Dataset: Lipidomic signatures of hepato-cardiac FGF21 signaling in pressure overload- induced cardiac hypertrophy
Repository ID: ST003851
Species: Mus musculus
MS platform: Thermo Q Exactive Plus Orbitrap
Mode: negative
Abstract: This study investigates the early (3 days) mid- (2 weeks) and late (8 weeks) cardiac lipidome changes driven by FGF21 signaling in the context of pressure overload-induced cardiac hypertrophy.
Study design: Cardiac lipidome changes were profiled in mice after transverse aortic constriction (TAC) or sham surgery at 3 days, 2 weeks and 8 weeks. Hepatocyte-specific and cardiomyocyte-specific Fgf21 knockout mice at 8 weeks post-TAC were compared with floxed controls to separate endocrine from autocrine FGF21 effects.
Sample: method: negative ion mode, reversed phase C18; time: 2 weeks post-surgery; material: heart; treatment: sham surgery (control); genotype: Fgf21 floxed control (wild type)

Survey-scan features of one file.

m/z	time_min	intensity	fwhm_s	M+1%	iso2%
808.5507	8.04	6.9e4	8	-	-
916.4206	8.05	1.0e5	10	-	-
183.0064	8.05	7.2e4	5	-	-
171.0188	8.05	7.1e4	70	-	-
673.0517	8.05	6.5e4	14	-	-
613.0505	8.05	6.4e4	8	-	-
876.5765	8.05	6.4e4	7	-	-
224.9953	8.05	6.2e4	9	-	-
431.0162	8.07	8.9e4	34	-	-
589.0321	8.07	6.6e4	35	-	-
481.0131	8.07	6.4e4	30	-	-
912.4214	8.08	7.4e4	6	-	-
553.0138	8.08	6.2e4	11	-	-
918.4204	8.09	1.1e5	9	63	56
838.5526	8.09	8.4e4	11	-	-
413.0261	8.09	8.0e4	10	-	-
495.0093	8.09	7.5e4	17	-	-
671.0359	8.09	7.0e4	20	-	-
917.4221	8.09	6.3e4	12	-	-
840.5172	8.10	2.0e5	14	57	-
915.4209	8.10	8.1e4	9	-	-
621.0384	8.10	7.0e4	35	-	-
449.0068	8.10	7.0e4	10	-	-
655.0422	8.10	6.9e4	6	-	-
222.9994	8.11	1.1e5	84	-	-
349.0136	8.11	8.7e4	38	-	-
279.0065	8.11	6.7e4	3	-	-
242.1760	8.11	6.3e4	30	-	-
891.4289	8.11	6.2e4	7	-	-
902.4649	8.11	6.1e4	10	-	-
776.5414	8.12	1.8e5	5	-	-
837.5503	8.12	1.8e5	21	-	-
923.4638	8.12	1.7e5	14	-	-
619.0217	8.12	9.8e4	31	-	-
816.5564	8.12	8.3e4	6	76	-
503.0157	8.12	6.4e4	25	-	-
623.0540	8.12	6.1e4	23	-	-
363.0296	8.12	6.1e4	3	-	-
212.9972	8.13	9.3e4	6	-	-
339.2005	8.13	9.2e4	62	-	-
381.0203	8.13	9.0e4	24	-	-
734.5146	8.13	8.0e4	15	-	-
635.0542	8.13	7.1e4	18	-	-
1070.3886	8.13	6.4e4	10	-	-
293.1763	8.15	1.0e5	43	-	-
541.0145	8.15	8.1e4	5	-	-
661.0319	8.15	7.7e4	58	-	-
230.9879	8.15	7.2e4	13	-	-
563.0162	8.15	7.2e4	10	-	-
513.0192	8.15	7.0e4	34	-	-
248.9992	8.15	6.8e4	23	-	-
493.0130	8.15	6.3e4	40	-	-
735.5180	8.15	6.1e4	8	-	-
198.8635	8.16	1.5e5	28	-	-
762.5662	8.16	9.4e4	25	-	-
541.0508	8.16	7.2e4	21	-	-
665.0442	8.16	6.3e4	21	-	-
202.8564	8.17	1.0e5	25	-	-
911.4304	8.17	9.5e4	10	-	-
571.0413	8.17	7.1e4	19	-	-
691.0424	8.17	6.4e4	12	-	-
230.9879	8.17	6.2e4	5	-	-
259.9010	8.18	1.1e5	25	-	-
171.0063	8.18	7.9e4	29	-	-
212.9971	8.18	7.4e4	3	-	-
543.0284	8.18	6.4e4	23	-	-
657.0389	8.18	6.4e4	27	-	-
336.9936	8.19	8.1e4	21	-	-
515.0517	8.19	6.6e4	38	-	-
629.0252	8.19	6.4e4	36	-	-
277.0108	8.21	6.7e4	26	-	-
274.9959	8.21	6.4e4	45	-	-
449.0238	8.21	6.3e4	26	-	-
864.4501	8.22	1.3e5	15	-	-
264.9910	8.22	6.4e4	38	-	-
762.5381	8.23	1.7e5	15	-	-
200.1185	8.23	1.0e5	25	-	-
543.0467	8.23	9.9e4	45	-	-
1207.7697	8.24	1.2e5	10	82	-
875.5663	8.24	1.1e5	12	57	-
192.9885	8.24	9.8e4	26	-	-
569.0243	8.24	7.2e4	25	-	-
289.0118	8.24	7.0e4	29	-	-
599.0356	8.24	7.0e4	7	-	-
193.9257	8.25	2.7e5	82	-	-
897.4598	8.25	2.0e5	10	-	-
848.4558	8.25	1.4e5	11	66	-
473.2830	8.25	1.1e5	32	-	-
245.0042	8.25	1.0e5	11	-	-
865.4529	8.25	8.6e4	11	-	-
240.9903	8.25	7.8e4	24	-	-
533.0426	8.25	7.7e4	38	-	-
271.0013	8.25	7.7e4	68	-	-
303.0077	8.25	7.4e4	36	-	-
301.9560	8.27	8.3e4	12	-	-
249.0156	8.27	6.6e4	23	-	-
912.4557	8.27	6.5e4	10	-	-
752.5249	8.28	1.1e5	10	-	-
164.9957	8.28	6.8e4	26	-	-
898.4620	8.29	1.1e5	10	-	-
